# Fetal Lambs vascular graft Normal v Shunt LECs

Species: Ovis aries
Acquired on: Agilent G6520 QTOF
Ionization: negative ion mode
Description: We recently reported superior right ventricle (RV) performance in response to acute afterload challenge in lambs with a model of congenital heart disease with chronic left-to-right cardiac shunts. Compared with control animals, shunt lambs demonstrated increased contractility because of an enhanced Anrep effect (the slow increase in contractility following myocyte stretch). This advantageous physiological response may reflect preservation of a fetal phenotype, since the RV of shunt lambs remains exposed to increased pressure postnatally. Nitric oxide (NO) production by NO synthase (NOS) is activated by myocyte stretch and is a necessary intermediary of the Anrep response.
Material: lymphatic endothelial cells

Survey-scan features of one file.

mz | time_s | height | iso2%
1036.072 | 406 | 8.1e2 | -
436.861 | 407 | 1.3e3 | -
280.982 | 407 | 1.2e3 | -
165.000 | 407 | 1.0e3 | -
339.197 | 407 | 8.3e2 | -
412.836 | 408 | 1.2e3 | -
177.043 | 408 | 9.0e2 | -
286.976 | 408 | 8.8e2 | -
209.070 | 408 | 8.8e2 | -
342.960 | 409 | 9.1e2 | -
247.057 | 410 | 1.7e3 | -
257.155 | 410 | 1.4e3 | -
908.058 | 410 | 1.1e3 | -
727.991 | 410 | 9.6e2 | -
202.986 | 411 | 1.4e3 | -
134.874 | 411 | 8.5e2 | -
408.859 | 412 | 1.4e3 | -
319.230 | 414 | 1.6e3 | -
257.153 | 414 | 1.2e3 | -
222.023 | 414 | 1.1e3 | -
165.003 | 414 | 9.9e2 | -
194.935 | 415 | 1.3e3 | -
361.007 | 415 | 1.1e3 | -
780.025 | 415 | 8.7e2 | -
256.898 | 416 | 1.3e3 | -
241.216 | 417 | 1.4e3 | -
436.859 | 417 | 1.3e3 | -
188.941 | 418 | 1.6e3 | -
424.839 | 418 | 1.0e3 | -
249.975 | 418 | 8.8e2 | -
482.942 | 418 | 8.7e2 | -
1016.988 | 419 | 1.2e3 | -
496.880 | 419 | 8.8e2 | -
323.005 | 420 | 1.2e3 | -
230.985 | 420 | 1.1e3 | -
156.951 | 420 | 1.0e3 | -
470.885 | 420 | 8.9e2 | -
215.033 | 420 | 8.3e2 | -
434.885 | 420 | 8.1e2 | -
305.218 | 421 | 1.8e3 | -
277.205 | 421 | 1.1e3 | -
209.004 | 421 | 9.9e2 | -
339.203 | 422 | 1.1e3 | -
189.000 | 422 | 8.2e2 | -
605.997 | 423 | 1.8e3 | -
301.216 | 423 | 9.0e2 | -
155.946 | 423 | 9.0e2 | -
303.987 | 424 | 9.4e2 | -
194.985 | 424 | 8.7e2 | -
352.853 | 424 | 8.6e2 | -
160.915 | 425 | 9.0e2 | -
186.968 | 426 | 1.1e3 | -
188.944 | 427 | 1.4e3 | -
235.180 | 427 | 1.1e3 | -
297.242 | 427 | 1.1e3 | -
440.850 | 427 | 8.3e2 | -
438.856 | 428 | 1.4e3 | -
412.843 | 428 | 1.2e3 | -
365.018 | 428 | 1.2e3 | -
1032.981 | 428 | 9.6e2 | -
297.152 | 428 | 9.5e2 | -
484.934 | 428 | 8.9e2 | -
254.903 | 429 | 1.7e3 | -
171.102 | 429 | 1.1e3 | -
867.005 | 429 | 1.0e3 | -
978.978 | 430 | 1.7e3 | -
174.955 | 430 | 1.1e3 | -
196.981 | 430 | 8.3e2 | -
342.959 | 431 | 9.1e2 | -
396.218 | 431 | 8.7e2 | -
984.996 | 432 | 1.4e3 | -
181.001 | 432 | 1.1e3 | -
161.003 | 432 | 1.0e3 | -
295.225 | 432 | 1.0e3 | -
424.838 | 432 | 9.7e2 | -
218.925 | 433 | 1.3e3 | -
1032.989 | 433 | 9.7e2 | -
1016.988 | 434 | 1.3e3 | -
241.970 | 434 | 9.6e2 | -
216.924 | 435 | 1.6e3 | -
1008.026 | 435 | 1.2e3 | -
414.822 | 435 | 1.2e3 | -
445.198 | 435 | 1.1e3 | -
293.186 | 435 | 1.1e3 | -
249.976 | 435 | 1.1e3 | -
173.960 | 435 | 1.1e3 | -
176.986 | 435 | 1.0e3 | -
156.954 | 435 | 1.0e3 | -
255.023 | 435 | 9.2e2 | -
235.183 | 435 | 9.0e2 | -
396.845 | 435 | 8.6e2 | -
208.010 | 435 | 8.2e2 | -
243.968 | 436 | 1.4e3 | -
408.860 | 436 | 1.4e3 | -
116.071 | 436 | 1.2e3 | -
361.010 | 436 | 1.1e3 | -
98.952 | 436 | 1.0e3 | -
258.917 | 437 | 8.8e2 | -
202.029 | 438 | 1.2e3 | -
220.925 | 438 | 1.1e3 | -
182.964 | 439 | 1.7e3 | -
293.188 | 439 | 1.3e3 | -
544.964 | 439 | 1.0e3 | -
410.853 | 440 | 1.7e3 | -
110.975 | 440 | 1.5e3 | -
172.830 | 440 | 1.1e3 | -
424.841 | 440 | 9.6e2 | -
278.943 | 441 | 1.6e3 | -
424.837 | 441 | 1.1e3 | -
339.200 | 441 | 1.1e3 | -
434.875 | 441 | 1.1e3 | -
416.808 | 441 | 8.3e2 | -
182.966 | 442 | 1.6e3 | -
247.059 | 442 | 1.3e3 | -
158.919 | 442 | 9.5e2 | -
304.987 | 443 | 1.7e3 | -
208.070 | 443 | 1.4e3 | -
297.244 | 443 | 9.6e2 | -
406.865 | 443 | 9.6e2 | -
352.848 | 443 | 8.4e2 | -
194.937 | 444 | 1.7e3 | -
280.236 | 444 | 1.5e3 | -
252.903 | 444 | 1.5e3 | -
235.179 | 444 | 1.2e3 | -
496.889 | 444 | 8.3e2 | -
276.949 | 445 | 1.4e3 | -
177.040 | 445 | 1.2e3 | -
201.112 | 446 | 1.8e3 | -
984.991 | 446 | 1.4e3 | -
445.186 | 446 | 1.3e3 | -
295.229 | 446 | 1.1e3 | -
482.940 | 446 | 9.5e2 | -
176.930 | 446 | 9.2e2 | -
473.238 | 446 | 8.5e2 | -
284.267 | 447 | 1.8e3 | -
342.963 | 447 | 9.0e2 | -
185.154 | 448 | 1.1e3 | -
137.020 | 449 | 8.3e2 | -
408.860 | 450 | 1.4e3 | -
783.003 | 450 | 8.9e2 | -
202.987 | 451 | 1.7e3 | -
256.898 | 451 | 1.4e3 | -
176.984 | 451 | 1.1e3 | -
1006.032 | 451 | 8.2e2 | -
412.841 | 452 | 1.2e3 | -
470.887 | 452 | 9.9e2 | -
156.950 | 452 | 9.5e2 | -
994.031 | 453 | 1.2e3 | -
285.100 | 454 | 1.5e3 | -
220.922 | 454 | 1.2e3 | -
98.951 | 454 | 1.0e3 | -
468.896 | 454 | 8.9e2 | -
187.001 | 455 | 1.6e3 | -
182.963 | 455 | 1.4e3 | -
969.002 | 455 | 1.2e3 | -
61.988 | 455 | 8.8e2 | -
177.043 | 455 | 8.5e2 | -
202.033 | 456 | 1.0e3 | -
855.983 | 456 | 9.1e2 | -
997.014 | 457 | 1.7e3 | -
203.018 | 457 | 1.3e3 | -
365.021 | 457 | 1.0e3 | -
138.019 | 457 | 1.0e3 | -
223.023 | 457 | 1.0e3 | -
225.112 | 458 | 1.4e3 | -
230.986 | 458 | 1.4e3 | -
498.880 | 458 | 8.4e2 | -
130.992 | 459 | 1.4e3 | -
855.979 | 459 | 1.2e3 | -
184.960 | 459 | 1.1e3 | -
286.976 | 459 | 1.0e3 | -
258.918 | 459 | 1.0e3 | -
276.947 | 460 | 1.6e3 | -
171.102 | 460 | 1.6e3 | -
177.037 | 460 | 8.9e2 | -
192.882 | 461 | 1.6e3 | -
882.996 | 461 | 1.6e3 | -
365.016 | 461 | 8.9e2 | -
180.996 | 462 | 1.2e3 | -
196.877 | 463 | 1.2e3 | -
484.936 | 463 | 1.2e3 | -
235.179 | 463 | 1.1e3 | -
436.862 | 464 | 1.5e3 | -
116.073 | 464 | 1.3e3 | -
277.193 | 464 | 1.3e3 | -
339.201 | 464 | 1.1e3 | -
969.012 | 464 | 1.0e3 | -
422.847 | 464 | 1.0e3 | -
263.995 | 464 | 1.0e3 | -
330.980 | 464 | 8.2e2 | -
440.851 | 465 | 1.1e3 | -
161.002 | 465 | 1.1e3 | -
381.087 | 465 | 9.7e2 | -
194.935 | 466 | 1.6e3 | -
256.900 | 466 | 1.2e3 | -
280.977 | 466 | 1.2e3 | -
293.190 | 466 | 1.2e3 | -
414.821 | 466 | 9.9e2 | -
361.011 | 466 | 9.2e2 | -
134.975 | 466 | 8.3e2 | -
